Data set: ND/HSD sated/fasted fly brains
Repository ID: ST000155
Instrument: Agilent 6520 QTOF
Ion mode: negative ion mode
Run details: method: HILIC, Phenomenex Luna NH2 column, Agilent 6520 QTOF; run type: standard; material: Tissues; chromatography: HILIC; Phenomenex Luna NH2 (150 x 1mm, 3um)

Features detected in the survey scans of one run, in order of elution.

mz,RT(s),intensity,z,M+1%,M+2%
263.049,2192,5.3e2,-,-,-
195.035,2193,6.0e2,-,-,-
371.865,2193,5.8e2,-,-,-
205.159,2193,5.5e2,-,-,-
968.991,2194,6.1e2,-,-,-
339.035,2194,5.7e2,-,-,-
709.940,2194,5.5e2,-,-,-
312.989,2194,5.4e2,-,-,-
827.987,2196,5.5e2,-,-,-
414.870,2196,5.1e2,-,-,-
138.020,2196,5.0e2,-,-,-
289.905,2197,5.4e2,-,-,-
161.028,2198,5.6e2,-,-,-
209.070,2199,1.1e3,-,-,-
293.177,2199,5.0e2,-,-,-
963.003,2200,5.1e2,-,-,-
1017.981,2200,5.0e2,-,-,-
430.829,2200,4.9e2,-,-,-
397.867,2204,5.0e2,-,-,-
293.890,2209,1.2e3,-,-,-
212.914,2209,7.0e2,-,-,-
386.818,2211,7.7e2,-,-,-
290.906,2212,7.4e2,-,-,-
430.835,2212,6.1e2,-,-,-
192.072,2214,5.5e2,-,-,-
138.017,2215,6.1e2,-,-,-
